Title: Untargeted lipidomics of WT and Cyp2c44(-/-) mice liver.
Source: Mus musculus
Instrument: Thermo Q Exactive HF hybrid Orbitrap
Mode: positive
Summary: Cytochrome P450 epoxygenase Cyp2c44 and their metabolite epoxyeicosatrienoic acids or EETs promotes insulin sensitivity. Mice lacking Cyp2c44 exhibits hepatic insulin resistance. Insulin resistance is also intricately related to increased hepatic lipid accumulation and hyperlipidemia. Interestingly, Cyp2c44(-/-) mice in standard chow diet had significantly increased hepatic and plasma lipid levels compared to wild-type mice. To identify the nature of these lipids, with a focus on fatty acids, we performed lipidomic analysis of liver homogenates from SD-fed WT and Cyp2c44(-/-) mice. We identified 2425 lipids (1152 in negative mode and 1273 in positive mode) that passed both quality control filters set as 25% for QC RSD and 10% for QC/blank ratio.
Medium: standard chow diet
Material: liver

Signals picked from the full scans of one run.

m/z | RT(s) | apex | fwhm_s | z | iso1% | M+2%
774.5465 | 517 | 1.6e6 | 4 | - | - | -
285.2209 | 517 | 1.4e6 | 5 | - | - | -
690.5088 | 517 | 1.2e6 | 4 | 1 | 35 | -
523.4499 | 518 | 9.5e6 | 6 | 1 | 41 | 9
1458.0494 | 518 | 5.9e6 | 5 | 1 | 87 | -
1482.0480 | 518 | 4.5e6 | 5 | 1 | 92 | 81
1488.0977 | 518 | 3.7e6 | 5 | - | - | -
718.5731 | 518 | 3.5e6 | 5 | - | - | -
633.5286 | 518 | 2.9e6 | 10 | 1 | 33 | -
1514.1122 | 518 | 2.3e6 | 5 | 1 | 95 | -
606.5089 | 518 | 1.9e6 | 4 | 1 | 44 | -
1500.0917 | 518 | 1.8e6 | 7 | - | - | -
267.2104 | 518 | 1.7e6 | 6 | - | - | -
620.5254 | 518 | 1.5e6 | 4 | - | - | -
1538.1034 | 518 | 1.4e6 | 7 | 1 | 93 | 79
806.6085 | 518 | 1.2e6 | 4 | - | - | -
1461.0555 | 518 | 1.2e6 | 4 | - | - | -
822.6005 | 519 | 8.2e6 | 9 | - | - | -
862.6287 | 519 | 8.2e6 | 7 | 1 | 49 | 20
1433.0377 | 519 | 6.7e6 | 4 | - | - | -
524.5027 | 519 | 3.9e6 | 4 | - | - | -
806.5708 | 519 | 3.7e6 | 5 | 1 | 50 | -
824.6156 | 519 | 3.4e6 | 4 | - | - | -
670.5413 | 519 | 3.3e6 | 4 | 1 | 57 | -
788.5455 | 519 | 3.1e6 | 4 | 1 | 45 | -
692.5593 | 519 | 2.5e6 | 4 | - | - | -
1509.0662 | 519 | 2.0e6 | 6 | 1 | 60 | -
644.5252 | 519 | 1.9e6 | 6 | - | - | -
629.5506 | 519 | 1.9e6 | 3 | - | - | -
550.6272 | 519 | 1.9e6 | 4 | - | - | -
909.2398 | 519 | 1.6e6 | 4 | - | - | -
1490.1047 | 519 | 1.4e6 | 6 | - | - | -
556.4940 | 519 | 1.3e6 | 4 | - | - | -
539.4452 | 519 | 9.6e5 | 4 | - | - | -
610.1845 | 520 | 7.4e6 | 4 | 1 | 63 | 41
1582.1733 | 520 | 6.8e6 | 8 | 1 | 110 | 54
780.5514 | 520 | 1.1e6 | 8 | - | - | -
1477.1047 | 520 | 1.0e6 | 4 | - | - | -
202.6461 | 520 | 8.5e6 | 4 | 2 | 14 | -
202.6522 | 520 | 6.7e6 | 4 | - | - | -
202.8968 | 520 | 4.4e6 | 4 | - | - | -
750.5446 | 520 | 3.7e6 | 6 | 1 | 49 | -
202.9029 | 520 | 3.3e6 | 4 | - | - | -
723.5121 | 520 | 2.4e6 | 4 | - | - | -
1564.1270 | 520 | 1.5e6 | 4 | 1 | 81 | -
1596.1895 | 521 | 7.2e6 | 4 | 1 | 82 | -
754.5393 | 521 | 4.7e6 | 5 | 1 | 46 | 12
582.5088 | 521 | 4.6e6 | 7 | 1 | 41 | 9
818.5689 | 521 | 3.4e6 | 5 | 1 | 49 | -
1502.1135 | 521 | 1.7e6 | 7 | 1 | 97 | -
1450.0474 | 521 | 9.9e5 | 5 | - | - | -
1544.1594 | 522 | 7.2e6 | 4 | 1 | 91 | -
724.5274 | 522 | 4.2e6 | 5 | 1 | 56 | -
1485.1051 | 522 | 2.1e6 | 4 | 1 | 43 | -
755.4257 | 522 | 1.7e6 | 3 | - | - | -
711.5749 | 522 | 1.3e6 | 4 | - | - | -
1377.0884 | 523 | 2.3e6 | 3 | 1 | 97 | -
1584.0932 | 525 | 5.5e6 | 4 | 1 | 110 | 50
787.0279 | 526 | 1.9e6 | 6 | - | - | -
1403.1026 | 526 | 1.5e6 | 4 | 1 | 69 | -
820.6215 | 527 | 6.5e6 | 5 | 1 | 49 | -
1453.1206 | 527 | 5.2e6 | 4 | 1 | 105 | 39
1560.0945 | 527 | 3.4e6 | 4 | 1 | 127 | 106
1427.1044 | 527 | 1.8e6 | 4 | 1 | 111 | 68
730.5388 | 527 | 1.6e6 | 5 | - | - | -
1598.2047 | 528 | 7.4e6 | 4 | 1 | 52 | -
520.5080 | 528 | 2.6e6 | 4 | 1 | 38 | -
783.6397 | 528 | 2.3e6 | 7 | 1 | 53 | -
1561.1975 | 528 | 1.3e6 | 6 | 1 | 59 | -
757.6235 | 529 | 4.3e6 | 6 | 1 | 42 | -
203.1502 | 529 | 3.9e6 | 5 | - | - | -
809.6539 | 529 | 3.4e6 | 5 | 1 | 41 | 11
203.1562 | 529 | 3.0e6 | 5 | - | - | -
710.5734 | 529 | 2.3e6 | 6 | - | - | -
203.4009 | 529 | 2.0e6 | 5 | - | - | -
203.4071 | 529 | 1.5e6 | 4 | - | - | -
1480.1377 | 529 | 9.7e5 | 4 | 1 | 92 | -
1499.1551 | 529 | 9.5e5 | 3 | - | - | -
888.6479 | 529 | 4.8e6 | 4 | 1 | 54 | -
794.6076 | 529 | 4.5e6 | 4 | 1 | 56 | -
1530.1390 | 529 | 2.7e6 | 8 | 1 | 99 | -
1586.2073 | 529 | 2.2e6 | 4 | 1 | 95 | 49
1592.1589 | 529 | 1.8e6 | 4 | 1 | 95 | -
1486.0811 | 530 | 6.5e6 | 3 | 1 | 88 | -
684.2034 | 530 | 5.3e6 | 4 | 1 | 59 | 38
1557.1582 | 530 | 5.1e6 | 7 | - | - | -
1542.1407 | 530 | 4.9e6 | 4 | 1 | 101 | -
790.5641 | 530 | 1.8e6 | 4 | 1 | 40 | -
776.5602 | 531 | 9.5e6 | 4 | 1 | 57 | -
822.6378 | 531 | 5.4e6 | 6 | 1 | 50 | -
1462.0813 | 531 | 4.0e6 | 4 | 1 | 78 | -
1518.1427 | 531 | 3.7e6 | 4 | 1 | 75 | -
1568.1571 | 531 | 2.9e6 | 4 | 1 | 100 | 92
1550.1084 | 531 | 1.4e6 | 4 | 1 | 106 | -
1574.2090 | 531 | 1.0e6 | 6 | - | - | -
1520.1099 | 531 | 1.0e6 | 4 | - | - | -
804.6273 | 532 | 7.5e6 | 5 | 1 | 44 | 16
694.5617 | 532 | 2.1e6 | 5 | 1 | 63 | -
200.1501 | 532 | 1.9e6 | 4 | - | - | -
669.5463 | 532 | 1.7e6 | 5 | 1 | 51 | -
